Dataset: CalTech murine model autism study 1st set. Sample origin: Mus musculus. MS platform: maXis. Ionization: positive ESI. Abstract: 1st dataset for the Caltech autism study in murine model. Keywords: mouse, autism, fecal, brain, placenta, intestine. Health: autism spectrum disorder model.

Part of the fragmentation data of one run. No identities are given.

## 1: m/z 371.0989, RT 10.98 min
dominant, > 20 % | 285.0082 355.0685 371.0991
intermediate, 5–20 % | 91.0582 157.1042 266.9969 302.8163 320.3947 357.0618 369.4313

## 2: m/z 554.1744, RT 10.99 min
dominant, > 20 % | 223.0630 225.0379 267.0005 285.0106 297.0801 299.0605 355.0677 371.1005 372.1029 373.0924

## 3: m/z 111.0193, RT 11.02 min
dominant, > 20 % | 78.9992 88.0030 97.0079 100.0128 109.0168
intermediate, 5–20 % | 89.0012 91.0075 97.0308 97.9972 101.0102

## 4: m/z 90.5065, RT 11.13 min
dominant, > 20 % | 79.9963 82.0167 83.9956 88.0051 88.0214 89.0015

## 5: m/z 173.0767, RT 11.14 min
dominant, > 20 % | 173.0753
intermediate, 5–20 % | 130.0607
minor, ≤ 5 % | 153.9579

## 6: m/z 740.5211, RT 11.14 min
dominant, > 20 % | 184.0700 599.5114 603.5373 604.5367 738.5146 740.5291
intermediate, 5–20 % | 247.2367 313.2762 575.4996 600.5118

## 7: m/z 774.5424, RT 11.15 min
dominant, > 20 % | 184.0730 195.0022 385.2765 386.2738 771.5192 772.5160 772.5903 774.5506
intermediate, 5–20 % | 390.2763 634.5186

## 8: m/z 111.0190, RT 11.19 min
dominant, > 20 % | 78.9984 88.0035 97.0087 100.0141 106.0135
intermediate, 5–20 % | 82.9954 88.9847 91.0096 97.9835 107.0143

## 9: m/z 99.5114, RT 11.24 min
dominant, > 20 % | 79.0009 88.0046 88.9996 97.0073 97.9974

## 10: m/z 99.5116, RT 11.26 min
dominant, > 20 % | 78.9982 88.0053 91.0051 97.0072
intermediate, 5–20 % | 92.9442 95.0578

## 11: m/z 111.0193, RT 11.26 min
dominant, > 20 % | 78.9979 83.9949 88.0039 89.0006 97.0080 98.0017 100.0117 109.0175
intermediate, 5–20 % | 87.0072 107.0111

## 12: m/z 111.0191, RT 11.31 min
dominant, > 20 % | 78.9974 88.0036 97.0088
intermediate, 5–20 % | 79.9954 87.0061 93.0006 96.0141 97.9990 100.0102 109.0186

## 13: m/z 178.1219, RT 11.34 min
dominant, > 20 % | 178.1196
intermediate, 5–20 % | 119.0468 125.0301 135.9258 153.9364 160.0840
minor, ≤ 5 % | 155.9253

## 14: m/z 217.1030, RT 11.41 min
dominant, > 20 % | 217.1033
intermediate, 5–20 % | 92.9022 133.9711 153.9342 169.9528 174.1268 174.9572 176.9509 181.0845 192.8744

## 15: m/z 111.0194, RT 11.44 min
dominant, > 20 % | 78.9971 88.0034 97.0076 98.0037 100.0106
intermediate, 5–20 % | 83.9954 92.9989 96.9598 106.0139 109.0149

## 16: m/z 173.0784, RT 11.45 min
dominant, > 20 % | 173.0756
intermediate, 5–20 % | 130.0575 139.0153 153.9509 155.9706

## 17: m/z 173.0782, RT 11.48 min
dominant, > 20 % | 173.0769
intermediate, 5–20 % | 96.8934 130.0612 132.0781 148.9384 150.0179 163.9723
minor, ≤ 5 % | 155.9633

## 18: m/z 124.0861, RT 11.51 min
dominant, > 20 % | 124.0859
minor, ≤ 5 % | 116.9710

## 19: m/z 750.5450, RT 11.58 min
dominant, > 20 % | 184.0724 385.2768 577.5170 578.5259 605.5517 606.5531 609.5283 610.5291 748.5342 750.5471

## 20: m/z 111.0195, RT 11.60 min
dominant, > 20 % | 78.9987 88.0019 97.0084 98.0009 100.0109 109.0186
intermediate, 5–20 % | 89.0006 91.0107 95.9564 101.0117

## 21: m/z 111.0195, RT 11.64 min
dominant, > 20 % | 78.9981 88.0051 89.0064 91.0016 93.0014 97.0086 100.0113 106.0133 109.0141
intermediate, 5–20 % | 91.9917

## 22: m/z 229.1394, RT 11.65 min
dominant, > 20 % | 93.0572 119.9766 130.0850 131.9647 140.9922 145.9485 188.9404 198.1291 212.1634

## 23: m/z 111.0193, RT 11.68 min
dominant, > 20 % | 78.9970 88.0047 97.0095 100.0118
intermediate, 5–20 % | 84.9439 91.0065 93.0025 98.0093 101.8784

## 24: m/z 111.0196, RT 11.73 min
dominant, > 20 % | 78.9992 88.0032 91.0115 97.0078 100.0129 109.0168
intermediate, 5–20 % | 78.0010 83.9964 95.1076 106.0119

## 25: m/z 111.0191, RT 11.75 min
dominant, > 20 % | 78.9986 88.0039 97.0073 97.9993 100.0133
intermediate, 5–20 % | 83.9960 89.0013 93.0001 103.0076 106.0137

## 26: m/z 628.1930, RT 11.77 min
dominant, > 20 % | 207.0309 223.0654 225.0431 281.0525 285.0028 299.0604 355.0668 371.0974 372.1078 446.1207

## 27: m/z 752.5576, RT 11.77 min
dominant, > 20 % | 146.9806 184.0742 361.2720 392.2906 551.5062 573.4837 697.4754 752.5637
intermediate, 5–20 % | 577.5153 611.5400

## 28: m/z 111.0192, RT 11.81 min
dominant, > 20 % | 78.9982 88.0032 97.0085 100.0115 106.0146 109.0182
intermediate, 5–20 % | 83.9942 89.0021 91.0098 97.9971

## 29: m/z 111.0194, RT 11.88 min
dominant, > 20 % | 78.9982 88.0025 97.0112 97.9994 100.0136
intermediate, 5–20 % | 84.9474 84.9935 93.0449 105.9672 106.0156

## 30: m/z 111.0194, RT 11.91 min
dominant, > 20 % | 78.9985 88.0031 97.0089 100.0118 106.0168
intermediate, 5–20 % | 83.9983 88.9986 97.9515 98.0103 109.0147

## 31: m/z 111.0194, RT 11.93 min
dominant, > 20 % | 78.9980 88.0048 93.0017 100.0148 101.0108 109.0178
intermediate, 5–20 % | 88.9845 88.9981 91.0043 97.0091

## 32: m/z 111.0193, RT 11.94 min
dominant, > 20 % | 88.0037 93.0002 97.0079 109.0204
intermediate, 5–20 % | 78.9981 91.0036 98.0002 100.0125 109.0025 111.0205

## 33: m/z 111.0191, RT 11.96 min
dominant, > 20 % | 78.9993 88.0042 91.0098 97.0089 100.0120
intermediate, 5–20 % | 86.9900 89.0011 97.9985 111.0197

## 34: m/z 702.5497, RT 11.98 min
dominant, > 20 % | 184.0724
intermediate, 5–20 % | 339.2864 702.5556
minor, ≤ 5 % | 185.0753

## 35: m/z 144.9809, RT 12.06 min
dominant, > 20 % | 121.9650 131.9576 144.9832
intermediate, 5–20 % | 104.0426 127.9729 133.9594
minor, ≤ 5 % | 119.9749

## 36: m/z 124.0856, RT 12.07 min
dominant, > 20 % | 124.0856
minor, ≤ 5 % | 80.0479 83.0594 96.9527 115.9615

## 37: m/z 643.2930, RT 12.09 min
dominant, > 20 % | 643.2930
intermediate, 5–20 % | 116.9799 133.0861 640.4061 640.5288 640.9122 641.5344
minor, ≤ 5 % | 184.0811 227.0491 382.0316

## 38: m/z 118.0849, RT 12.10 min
dominant, > 20 % | 118.0858
intermediate, 5–20 % | 97.9499
minor, ≤ 5 % | 100.0757

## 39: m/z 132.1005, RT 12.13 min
dominant, > 20 % | 86.0941 111.0239 132.1006
intermediate, 5–20 % | 91.0534 98.0057 109.0209 110.0166 120.0104 121.0232 121.9596

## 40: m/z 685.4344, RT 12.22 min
dominant, > 20 % | 685.4380
minor, ≤ 5 % | 133.0822 184.0700 229.0715 229.1345 337.1335 441.1979 553.3304 609.4100 657.3742

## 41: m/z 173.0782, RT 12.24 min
dominant, > 20 % | 173.0782
intermediate, 5–20 % | 130.0607 132.0252 133.9288 155.9698

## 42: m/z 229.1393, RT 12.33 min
dominant, > 20 % | 229.1372
intermediate, 5–20 % | 127.9985 129.9630 145.9537 148.0895 149.0870 186.9778
minor, ≤ 5 % | 195.1042

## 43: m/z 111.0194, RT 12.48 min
dominant, > 20 % | 78.9982 83.9943 84.9411 88.0025 89.0022 91.0031 97.0073 97.9988 100.0107
intermediate, 5–20 % | 86.9989

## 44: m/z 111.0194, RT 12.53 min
dominant, > 20 % | 78.9978 88.0033 89.0020 91.0065 97.0089 100.0073 106.0130 109.0174 111.0199
intermediate, 5–20 % | 98.0088

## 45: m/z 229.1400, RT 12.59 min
dominant, > 20 % | 229.1399
intermediate, 5–20 % | 104.9498 119.9731 130.0866 148.0872 150.0694 163.9653 186.9676 186.9877 189.1159

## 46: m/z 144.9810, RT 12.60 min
dominant, > 20 % | 121.9651 131.9603 144.9800
intermediate, 5–20 % | 85.0412 86.0555 100.0708
minor, ≤ 5 % | 119.9736

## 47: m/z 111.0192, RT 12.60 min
dominant, > 20 % | 78.9972 88.0050 88.9956 97.0076 97.9985 100.0162 109.0024 109.0183
intermediate, 5–20 % | 83.9959 101.0619

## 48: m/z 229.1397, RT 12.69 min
dominant, > 20 % | 229.1374
intermediate, 5–20 % | 80.9466 109.0945 115.9622 119.9730 129.9734 186.9855 189.1120 211.1333 220.8718

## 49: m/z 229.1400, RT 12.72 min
dominant, > 20 % | 229.1410
intermediate, 5–20 % | 128.0693 147.9490 148.0854 149.0675 152.1218 163.9621 173.0703 181.9738 227.0011

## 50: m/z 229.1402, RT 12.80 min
dominant, > 20 % | 229.1394
intermediate, 5–20 % | 131.0605 141.9786 145.9488 163.9616 182.1962 189.1118
minor, ≤ 5 % | 147.0669 148.0831 212.1740

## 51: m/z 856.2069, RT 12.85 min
dominant, > 20 % | 146.9805 355.0694 356.0686 357.0684 359.0266 371.0981 372.0977 373.1006 852.5488 856.2060

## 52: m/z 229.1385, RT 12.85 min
dominant, > 20 % | 229.1405
intermediate, 5–20 % | 119.9740 142.9878 145.9528 148.0820 163.9667 186.9798 206.9970 212.1198 225.9173

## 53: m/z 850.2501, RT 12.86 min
dominant, > 20 % | 223.0635 281.0515 299.0601 355.0687 359.0251 371.1006 372.0990 429.0872 445.1200 850.2526

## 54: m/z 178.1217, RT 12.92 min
dominant, > 20 % | 119.0480 178.1236
intermediate, 5–20 % | 120.9599 135.0905 135.9243
minor, ≤ 5 % | 153.9378

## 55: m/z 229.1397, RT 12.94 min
dominant, > 20 % | 229.1421
intermediate, 5–20 % | 92.9779 121.1023 131.9663 153.1364 158.9702 163.9633 182.1593 186.9778 211.1325

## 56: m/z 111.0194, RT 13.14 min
dominant, > 20 % | 78.9981 83.9959 88.0034 93.0020 97.0077 97.9991 106.0137
intermediate, 5–20 % | 99.9901 101.0119 109.0181

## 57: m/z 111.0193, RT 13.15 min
dominant, > 20 % | 78.9986 88.0034 97.0083 100.0117 106.0142
intermediate, 5–20 % | 89.0020 93.0028 97.9991 98.9991 109.0173

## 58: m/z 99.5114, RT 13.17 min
dominant, > 20 % | 88.0027 97.0091
intermediate, 5–20 % | 78.9990 83.0465 89.0026 98.0096

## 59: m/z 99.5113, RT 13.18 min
dominant, > 20 % | 88.0029 97.0099
intermediate, 5–20 % | 86.0558 96.9862

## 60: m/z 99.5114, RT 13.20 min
dominant, > 20 % | 78.9980 88.0038 97.0084
intermediate, 5–20 % | 88.9940 98.0026
